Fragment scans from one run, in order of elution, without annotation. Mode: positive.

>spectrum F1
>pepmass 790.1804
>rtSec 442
m/z	int
184.0734	100
386.9713	41
312.9854	33
372.9898	25
326.9668	21
299.0074	18
580.9593	17
252.9862	16
626.9764	16
520.9631	14
185.0760	13
239.0040	13
297.0445	9
255.0009	9
594.9375	9
762.6011	9
446.9754	8
312.9543	5
$$$$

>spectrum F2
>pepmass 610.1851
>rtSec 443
m/z	int
610.1863	100
355.0721	78
281.0522	18
221.0854	17
267.0005	16
400.9861	11
415.0392	7
326.9664	4
577.1299	4
147.0660	4
489.0585	4
371.1021	3
73.0487	2
$$$$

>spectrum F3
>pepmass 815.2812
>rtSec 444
m/z	int
815.2883	100
184.0740	54
185.0741	20
186.0824	11
59.0628	10
269.9804	10
813.0342	8
268.9738	5
520.9492	5
748.5415	4
271.0021	4
674.5823	4
812.6119	3
764.6060	3
762.6013	3
521.9499	3
125.0020	3
461.9718	3
$$$$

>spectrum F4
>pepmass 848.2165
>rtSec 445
m/z	int
848.2213	100
386.9698	37
326.9652	34
312.9866	26
372.9918	24
790.6167	19
594.9393	17
640.9586	12
626.9763	10
789.6104	10
252.9854	9
268.9770	8
184.0722	8
270.9950	8
328.9832	5
446.9676	4
580.9605	4
580.9134	4
$$$$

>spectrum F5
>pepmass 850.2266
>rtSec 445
m/z	int
850.2250	100
763.6050	33
762.5993	25
626.9855	14
580.9520	13
520.9571	13
386.9708	10
446.9712	9
594.9470	8
184.0738	8
388.9688	8
312.9853	8
326.9704	7
328.9638	7
640.9534	7
642.9636	5
628.9814	5
314.9840	5
$$$$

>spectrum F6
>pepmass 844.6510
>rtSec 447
m/z	int
786.6017	100
184.0737	12
784.5856	4
682.6349	4
785.5516	3
664.6260	2
$$$$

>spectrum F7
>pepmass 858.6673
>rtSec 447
m/z	int
800.6174	100
184.0738	11
799.5255	5
675.5296	3
$$$$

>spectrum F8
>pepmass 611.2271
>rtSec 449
m/z	int
356.0715	100
355.0705	73
221.0849	23
281.0517	22
266.9998	20
282.0521	20
268.0002	16
401.9858	16
222.0855	15
416.0378	12
578.1256	9
400.9846	9
490.0555	7
147.0657	6
415.0363	6
372.1029	5
327.9665	4
326.9671	4
$$$$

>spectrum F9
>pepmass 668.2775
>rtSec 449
m/z	int
400.9928	100
668.2837	52
489.0553	39
475.0707	23
446.9745	23
326.9665	22
535.1334	19
283.2616	12
311.2932	9
460.9502	6
491.0562	6
432.9906	6
445.0775	6
521.1167	5
386.9765	5
403.0440	4
650.4958	4
533.1118	4
$$$$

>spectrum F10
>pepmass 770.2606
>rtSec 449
m/z	int
770.2634	100
460.9511	75
520.9554	56
184.0735	46
446.9732	45
252.9842	36
268.9792	32
270.9944	19
506.9771	16
507.0344	13
752.6444	12
567.0728	11
629.5521	10
563.0774	9
506.9564	8
577.0195	7
297.0457	7
431.1020	6
$$$$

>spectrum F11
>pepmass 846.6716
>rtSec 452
m/z	int
788.6196	100
846.6633	26
184.0739	13
$$$$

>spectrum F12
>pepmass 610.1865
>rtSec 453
m/z	int
355.0698	100
610.1839	47
281.0510	40
221.0840	37
266.9987	27
400.9847	25
415.0374	24
577.1263	14
489.0565	13
326.9662	12
371.1021	11
147.0656	11
575.5051	5
207.0320	5
73.0489	4
593.1590	4
608.2412	4
341.0191	4
$$$$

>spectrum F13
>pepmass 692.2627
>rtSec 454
m/z	int
692.2642	100
100.1124	24
632.4659	1
55.0598	1
319.2071	1
689.8349	1
632.4357	1
83.0863	1
495.2601	1
319.1958	1
$$$$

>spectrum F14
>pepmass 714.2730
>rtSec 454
m/z	int
714.2654	100
475.0066	63
386.9718	56
461.0233	43
400.9872	43
549.0628	20
401.0191	16
595.1301	14
505.0849	12
446.9413	12
463.0451	11
326.9664	11
341.0230	10
595.1498	10
460.9776	8
372.9904	7
460.9448	6
593.1086	6
$$$$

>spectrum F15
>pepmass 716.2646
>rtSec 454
m/z	int
716.2562	100
388.9682	48
463.0243	30
476.9999	29
386.9675	22
446.9671	21
400.9848	14
551.0565	14
402.9901	13
597.1426	13
387.9677	11
476.0035	10
508.9762	9
462.0277	9
595.1323	8
343.0203	8
581.0246	8
327.9688	8
$$$$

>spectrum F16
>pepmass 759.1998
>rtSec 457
m/z	int
184.0736	100
759.2086	31
185.0775	11
326.9658	4
252.9850	4
460.9593	4
312.9839	4
567.9820	4
239.0045	4
581.9922	4
313.9848	3
$$$$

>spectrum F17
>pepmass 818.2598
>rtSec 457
m/z	int
818.2508	100
520.9571	32
580.9619	13
760.5822	13
595.0080	10
460.9548	9
566.9814	9
312.9875	8
326.9662	8
582.9626	8
184.0728	6
608.9870	5
568.9807	5
252.9856	4
401.0175	4
594.9379	4
328.9687	4
534.9729	4
$$$$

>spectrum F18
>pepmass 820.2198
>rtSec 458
m/z	int
820.2247	100
520.9549	25
580.9589	25
762.6036	23
594.9556	11
566.9778	10
460.9551	9
641.0362	9
386.9701	7
506.9717	7
522.9567	6
446.9742	6
534.9741	5
655.0146	5
184.0742	5
582.9544	4
608.9900	3
326.9676	3
$$$$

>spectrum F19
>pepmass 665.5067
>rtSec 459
m/z	int
609.3991	100
553.3373	64
497.2722	46
496.2728	37
552.3298	28
608.3935	21
441.2122	14
440.2086	13
495.2721	8
663.3696	6
608.4145	5
663.3126	3
384.1407	3
$$$$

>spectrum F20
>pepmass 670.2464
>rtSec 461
m/z	int
670.2480	100
386.9695	67
372.9930	31
447.0486	29
535.0770	24
461.0211	22
400.9872	22
401.0177	20
312.9886	19
429.0921	17
341.0161	14
387.0395	13
326.9718	12
327.0368	9
327.0047	8
312.9564	7
447.1021	6
521.9663	6
$$$$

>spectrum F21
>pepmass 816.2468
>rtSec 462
m/z	int
184.0733	100
816.2454	59
758.5745	30
185.0754	17
326.9657	16
580.9592	14
312.9866	9
252.9834	8
810.5974	7
520.9492	7
186.0791	6
268.9753	6
811.6082	5
270.9915	5
255.0003	4
795.6448	4
$$$$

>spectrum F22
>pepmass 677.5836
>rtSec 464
m/z	int
677.5863	100
579.5526	24
579.5319	24
59.0626	18
592.5278	3
400.3210	2
$$$$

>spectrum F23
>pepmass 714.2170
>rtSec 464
m/z	int
714.2157	100
239.0041	57
341.0525	37
460.9582	29
446.9542	29
474.9997	28
298.9972	19
355.0689	18
312.9940	16
266.9919	15
400.9878	14
637.0192	12
386.9779	11
505.0198	10
446.9799	10
281.0583	10
595.0774	8
297.0747	8
$$$$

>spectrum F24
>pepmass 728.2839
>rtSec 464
m/z	int
728.2816	100
475.0060	42
400.9836	35
506.9810	30
386.9753	25
461.0320	24
312.9848	17
535.0795	14
491.0624	14
460.9538	14
535.1002	12
446.9714	12
520.9456	12
595.1354	11
520.9717	10
252.9789	10
506.9603	10
266.9969	10
$$$$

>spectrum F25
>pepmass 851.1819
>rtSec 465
m/z	int
851.1868	100
312.9911	16
386.9704	16
372.9914	13
313.9870	13
447.9713	12
373.9909	11
326.9684	9
299.0103	9
446.9747	9
687.9920	9
387.9732	8
373.1010	8
356.0685	8
372.1010	8
371.1032	7
446.1260	7
357.0707	7
$$$$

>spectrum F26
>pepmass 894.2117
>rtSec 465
m/z	int
836.6231	100
654.9503	59
656.9391	50
809.5929	46
642.9636	38
594.9432	34
596.9357	25
640.9221	24
386.9748	20
520.9601	19
729.0018	16
580.9644	16
640.9675	15
668.9502	15
877.1913	13
355.0716	13
582.9307	12
809.6535	12
$$$$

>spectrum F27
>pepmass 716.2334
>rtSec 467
m/z	int
386.9669	100
446.9713	91
507.0453	50
699.2076	48
432.9964	45
312.9886	45
267.0020	44
372.9887	39
475.0074	38
461.0246	38
595.0720	37
327.0429	35
357.0522	35
460.9575	32
341.0191	31
400.9940	29
401.0240	26
521.0345	26
$$$$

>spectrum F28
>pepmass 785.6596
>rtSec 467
m/z	int
767.6558	100
184.0731	87
726.5115	38
605.6070	34
602.5237	19
264.2692	15
580.5391	12
644.6012	11
265.2746	11
604.5953	8
185.0756	7
587.5916	6
623.6200	5
146.9828	4
587.6122	4
$$$$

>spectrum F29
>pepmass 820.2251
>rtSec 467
m/z	int
820.2149	100
520.9521	30
580.9583	30
762.6030	29
566.9807	17
386.9723	10
701.0900	10
312.9871	8
594.9619	8
460.9468	7
184.0744	7
654.9955	7
372.9941	6
582.9578	6
401.0233	6
641.0227	6
446.9570	6
761.5273	6
$$$$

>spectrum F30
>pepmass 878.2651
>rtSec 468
m/z	int
878.2540	100
580.9564	26
594.9397	23
520.9526	14
655.0092	13
460.9566	7
386.9704	6
534.9822	5
668.9836	5
326.9664	5
522.9680	4
506.9666	4
566.9872	3
608.9891	3
699.0687	3
818.5499	3
759.1227	3
596.9494	3
$$$$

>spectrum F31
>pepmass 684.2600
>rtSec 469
m/z	int
429.0892	100
341.0188	63
355.0717	35
221.0858	18
281.0530	12
400.9862	11
207.0312	9
267.0016	9
489.0551	5
445.1140	5
147.0662	5
295.1005	4
386.9670	4
402.9888	4
461.0279	4
475.0055	3
326.9663	3
326.9983	3
$$$$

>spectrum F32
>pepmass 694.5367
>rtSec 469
m/z	int
579.5352	100
100.1124	4
634.4816	3
$$$$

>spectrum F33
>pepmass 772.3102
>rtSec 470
m/z	int
772.3058	100
475.0092	91
461.0126	52
386.9676	35
549.0588	34
460.9531	29
184.0719	26
400.9832	23
653.1856	21
520.9497	18
252.9841	16
609.0787	15
549.0206	14
401.0194	12
312.9888	12
254.9986	12
341.0163	11
593.1187	10
$$$$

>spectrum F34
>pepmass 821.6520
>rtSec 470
m/z	int
821.6469	100
762.5812	18
763.6078	11
638.5807	8
184.0721	3
446.9666	2
819.0491	1
809.6579	1
520.9525	1
626.5712	1
312.9738	1
616.5756	1
185.0740	1
566.9698	1
386.9798	1
520.9772	1
521.0209	1
750.5732	1
$$$$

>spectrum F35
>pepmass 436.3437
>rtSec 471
m/z	int
436.3406	100
391.2855	65
149.0232	54
279.1603	9
167.0331	7
326.9663	6
261.1432	3
71.0905	2
271.9739	2
57.0720	2
419.3192	2
$$$$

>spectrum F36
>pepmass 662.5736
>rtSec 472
m/z	int
662.5688	100
339.2900	60
627.5309	51
337.2758	40
645.5436	24
363.2883	15
365.3109	12
289.2528	7
271.2437	3
205.1940	3
313.2762	3
625.5685	2
265.2465	2
263.2366	2
389.2947	2
660.4374	2
367.3263	2
645.5702	2
$$$$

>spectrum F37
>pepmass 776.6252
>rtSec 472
m/z	int
184.0727	100
462.9613	43
635.5792	43
448.9732	30
386.9726	16
460.9538	15
477.0089	15
716.4628	12
462.0086	12
774.1619	11
447.9655	11
402.9716	10
313.0102	10
403.0224	10
326.9672	9
536.9977	7
536.0101	7
387.9752	7
$$$$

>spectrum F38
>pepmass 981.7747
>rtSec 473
m/z	int
413.2670	100
591.4970	69
981.7691	64
$$$$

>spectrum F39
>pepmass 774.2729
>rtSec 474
m/z	int
774.2681	100
460.9551	37
446.9724	29
521.0294	19
386.9694	18
535.0125	17
400.9861	10
461.0164	10
475.0071	10
184.0730	8
401.0185	7
609.0580	7
595.0872	6
655.1454	5
326.9676	5
520.9670	5
432.9946	4
327.0376	4
$$$$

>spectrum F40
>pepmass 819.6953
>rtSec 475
m/z	int
819.6866	100
760.6199	11
636.6242	7
184.0749	7
761.5745	4
760.6728	2
761.5998	2
386.9705	2
580.9662	2
429.2409	1
760.5532	1
606.6192	1
604.5947	1
185.0750	1
612.6038	1
312.9875	1
586.5906	1
372.9937	1
$$$$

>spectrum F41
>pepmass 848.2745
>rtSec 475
m/z	int
848.2692	100
371.1007	20
355.0692	17
184.0735	16
445.1199	12
429.0892	8
341.0176	8
608.9875	5
281.0519	5
520.9551	5
669.0581	4
522.9654	3
519.1356	3
266.9974	3
582.9452	2
594.9684	2
790.6381	2
625.0594	2
$$$$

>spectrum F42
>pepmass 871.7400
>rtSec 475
m/z	int
813.6798	100
812.5637	21
871.7303	16
184.0718	15
784.5952	14
688.5811	8
813.6028	6
643.6004	6
811.6624	4
812.5971	2
641.5858	2
$$$$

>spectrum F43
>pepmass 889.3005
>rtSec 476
m/z	int
889.2907	100
802.6375	56
788.6174	35
706.5952	13
268.9758	10
328.9894	9
581.9717	9
581.9321	8
836.6940	7
787.5995	7
326.9619	7
580.9706	6
776.5811	5
758.5663	5
624.0216	5
184.0735	4
271.0023	3
521.9576	3
$$$$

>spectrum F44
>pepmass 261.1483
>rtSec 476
m/z	int
98.9760	100
99.9811	48
159.0345	25
158.9945	25
159.9977	21
141.0436	20
141.0047	20
141.0354	17
139.9993	16
200.0770	16
160.0385	14
226.1596	13
201.0655	12
82.9985	8
$$$$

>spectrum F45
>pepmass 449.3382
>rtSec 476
m/z	int
449.3362	100
59.0634	89
326.9693	11
$$$$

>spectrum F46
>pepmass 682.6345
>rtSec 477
m/z	int
682.6311	100
88.1132	45
665.4635	14
553.3382	4
609.3937	2
88.0779	2
496.2709	2
552.3250	2
497.2838	1
649.4633	1
609.4168	1
608.3934	1
664.6263	1
$$$$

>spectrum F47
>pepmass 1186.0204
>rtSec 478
m/z	int
617.5137	100
591.4969	40
1186.0237	35
$$$$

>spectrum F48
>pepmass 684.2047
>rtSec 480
m/z	int
684.2040	100
429.0901	91
341.0190	55
355.0717	47
221.0854	22
281.0522	15
207.0329	13
267.0002	12
400.9858	11
147.0659	7
295.1045	6
489.0567	5
324.9882	4
475.0052	4
445.1213	3
73.0490	3
682.0219	3
415.0366	2
$$$$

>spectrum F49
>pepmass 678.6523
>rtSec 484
m/z	int
678.6553	100
59.0622	9
580.5414	7
602.5797	5
580.5610	5
602.5699	4
580.5219	3
661.4718	3
88.1101	3
262.2475	1
$$$$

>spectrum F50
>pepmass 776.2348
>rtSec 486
m/z	int
776.2360	100
386.9731	20
460.9594	15
446.9727	14
432.9918	13
401.0110	12
312.9919	11
372.9863	10
326.9653	9
460.9901	8
253.0563	7
534.9677	7
506.9746	6
567.0438	6
387.0430	6
581.0286	6
507.0577	6
400.9827	6
$$$$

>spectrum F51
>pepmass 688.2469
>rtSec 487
m/z	int
431.0886	100
433.0861	93
343.0172	75
432.0899	55
357.0693	46
344.0175	37
345.0148	35
342.0193	25
430.0921	22
341.0190	21
359.0674	21
358.0695	19
223.0820	18
221.0852	16
356.0721	15
429.0902	14
355.0715	13
283.0495	12
$$$$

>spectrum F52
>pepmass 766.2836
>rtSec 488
m/z	int
766.2879	100
100.1131	15
707.5390	9
581.5388	7
580.5441	6
656.9243	4
184.0728	3
493.3712	3
643.5377	3
649.6288	3
400.9725	2
703.9886	2
102.1266	2
721.4805	2
706.4658	2
749.4877	2
387.2975	1
599.4075	1
$$$$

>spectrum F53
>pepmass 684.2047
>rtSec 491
m/z	int
684.2047	100
429.0903	34
341.0191	24
355.0710	15
221.0851	6
281.0520	4
207.0327	3
267.0001	3
400.9865	3
147.0659	2
295.1044	1
489.0574	1
324.9879	1
475.0041	1
73.0487	1
445.1198	1
$$$$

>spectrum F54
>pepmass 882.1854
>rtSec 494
m/z	int
882.1902	100
580.9537	11
386.9650	11
446.9752	10
520.9596	9
460.9521	8
506.9721	7
312.9856	7
372.9912	6
492.9961	5
432.9996	5
581.0345	4
824.6699	4
822.5665	4
446.9333	3
299.0093	3
594.9277	3
823.6642	3
$$$$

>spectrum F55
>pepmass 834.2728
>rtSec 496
m/z	int
834.2605	100
446.9753	18
460.9559	14
184.0725	13
520.9565	12
386.9703	12
581.0314	10
506.9758	9
534.9719	8
312.9880	7
326.9683	6
327.0410	6
401.0235	6
400.9905	5
521.0223	5
693.6206	4
492.9999	4
252.9853	4
$$$$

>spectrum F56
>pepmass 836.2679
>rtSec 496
m/z	int
777.5934	100
653.6058	68
776.5989	63
386.9688	42
184.0747	36
522.9546	34
312.9858	34
695.6343	34
652.6017	32
446.9725	31
520.9562	30
448.9705	30
462.9499	28
583.0349	27
777.5472	26
388.9673	25
327.0394	24
536.9855	23
$$$$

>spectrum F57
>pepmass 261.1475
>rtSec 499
m/z	int
98.9767	100
99.9795	47
141.0372	34
160.0054	26
201.0710	25
141.0034	24
139.9986	24
160.0353	22
158.9953	22
147.0881	14
159.0332	11
141.0548	10
159.0509	7
141.0131	7
54.9855	7
71.9481	5
140.0224	3
$$$$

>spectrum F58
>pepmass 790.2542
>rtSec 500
m/z	int
790.2517	100
184.0734	63
446.9729	14
386.9622	14
432.9950	12
401.0171	11
341.0206	10
506.9786	9
372.9906	9
327.0031	9
581.0392	9
312.9797	9
655.0818	8
461.0049	8
326.9578	7
507.0519	7
492.9893	6
534.9861	6
$$$$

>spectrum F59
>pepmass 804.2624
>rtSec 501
m/z	int
413.2662	100
414.2695	73
184.0725	52
537.0057	26
460.9618	23
474.9950	21
386.9652	18
461.0117	17
534.9723	13
355.0650	13
462.9382	13
463.0209	13
400.9795	12
523.0245	11
401.0404	10
341.0238	10
461.9768	9
388.9732	9
$$$$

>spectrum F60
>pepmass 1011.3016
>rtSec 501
m/z	int
1011.3099	100
413.2657	63
414.2708	60
620.5306	47
619.5292	32
621.5293	31
415.2737	17
715.9525	14
580.9479	8
729.9879	7
655.9376	6
506.3677	6
386.9643	5
714.9705	5
713.0522	5
714.9421	4
389.9695	4
788.0241	4
$$$$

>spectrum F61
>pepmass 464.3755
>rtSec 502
m/z	int
464.3808	100
74.0981	59
447.1162	19
431.0867	19
171.1399	15
326.9792	14
343.0074	11
326.9616	11
223.0635	9
344.9851	8
341.0171	8
88.1227	7
207.0287	6
88.1099	2
$$$$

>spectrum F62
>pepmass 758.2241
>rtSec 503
m/z	int
758.2217	100
281.0515	26
503.1076	19
429.0891	13
341.0195	13
415.0374	9
355.0711	9
221.0845	5
184.0739	5
147.0656	4
326.9661	3
207.0334	2
266.9999	2
295.1014	1
741.1951	1
475.0042	1
369.1234	1
755.8026	1
$$$$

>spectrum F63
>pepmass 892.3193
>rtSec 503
m/z	int
520.9535	100
460.9512	54
534.9838	54
446.9716	42
326.9636	39
312.9861	38
401.0170	38
386.9757	36
595.0090	35
669.0644	30
581.0269	29
252.9824	29
506.9761	27
341.0204	25
400.9880	22
184.0766	20
773.1838	20
608.9943	18
$$$$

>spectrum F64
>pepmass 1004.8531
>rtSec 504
m/z	int
391.2847	100
579.5348	59
1004.8480	24
614.5720	23
149.0221	14
279.1600	5
408.3133	5
597.5464	5
261.1481	4
167.0336	3
$$$$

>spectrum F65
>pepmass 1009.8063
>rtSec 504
m/z	int
413.2667	100
619.5281	79
1009.8056	68
$$$$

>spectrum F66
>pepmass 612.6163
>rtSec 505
m/z	int
577.5199	100
612.6161	53
313.2834	43
339.2953	30
339.2807	29
264.2649	21
579.5327	15
265.0227	12
595.4901	9
520.9636	9
357.0715	8
222.1876	8
264.2849	7
356.0616	7
355.0537	7
266.9863	6
594.5244	6
239.2341	6
$$$$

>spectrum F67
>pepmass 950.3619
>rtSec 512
m/z	int
608.9847	100
520.9567	95
595.0087	72
326.9656	55
534.9686	51
460.9521	48
386.9698	47
400.9833	41
594.9426	35
252.9826	34
669.0645	29
683.0448	28
489.0577	25
446.9704	25
729.1194	25
535.0015	24
312.9835	24
254.9957	24
$$$$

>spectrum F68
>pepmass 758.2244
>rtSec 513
m/z	int
758.2206	100
503.1068	83
281.0505	68
429.0881	66
355.0698	43
341.0173	42
415.0362	39
221.0839	28
207.0320	16
147.0652	16
326.9658	15
295.1035	11
266.9991	10
741.1965	7
755.8055	6
475.0039	6
400.9851	5
369.1226	5
$$$$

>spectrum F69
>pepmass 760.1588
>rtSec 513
m/z	int
505.1061	100
281.0509	91
431.0881	65
283.0489	65
282.0520	54
341.0184	46
503.1079	44
429.0895	44
343.0166	42
504.1090	41
417.0360	39
355.0705	35
357.0692	34
221.0844	33
430.0910	32
342.0193	28
415.0377	28
416.0387	21
$$$$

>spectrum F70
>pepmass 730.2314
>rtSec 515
m/z	int
730.2258	100
221.0828	19
207.0334	16
295.1026	16
281.0533	13
369.1250	7
355.0677	6
207.0676	5
147.0642	5
267.0374	4
341.0180	4
429.0980	4
400.9822	4
415.0350	3
415.1002	3
281.0883	3
503.1170	3
443.1427	2
$$$$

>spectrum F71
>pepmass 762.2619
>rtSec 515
m/z	int
283.0491	100
507.1045	76
505.1059	70
281.0519	66
431.0870	56
282.0518	52
343.0166	50
506.1047	46
357.0688	35
417.0346	34
433.0844	33
284.0495	32
432.0873	30
221.0847	22
285.0484	22
341.0189	21
419.0311	20
344.0165	20
$$$$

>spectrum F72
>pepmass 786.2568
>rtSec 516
m/z	int
786.2545	100
184.0724	28
645.6218	2
783.7618	1
726.5090	1
$$$$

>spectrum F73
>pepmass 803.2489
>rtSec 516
m/z	int
803.2459	100
413.2673	31
59.0631	8
184.0731	5
185.0786	1
60.0662	1
$$$$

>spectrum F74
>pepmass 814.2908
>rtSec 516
m/z	int
814.2825	100
184.0729	67
74.0977	12
474.9915	11
747.4717	5
812.0435	5
475.0152	5
779.5375	5
673.6240	4
647.5464	4
185.0731	4
461.0071	4
611.1281	3
400.9960	3
124.9961	3
549.0247	2
549.0469	2
745.5060	2
$$$$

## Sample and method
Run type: pooled QC
Study: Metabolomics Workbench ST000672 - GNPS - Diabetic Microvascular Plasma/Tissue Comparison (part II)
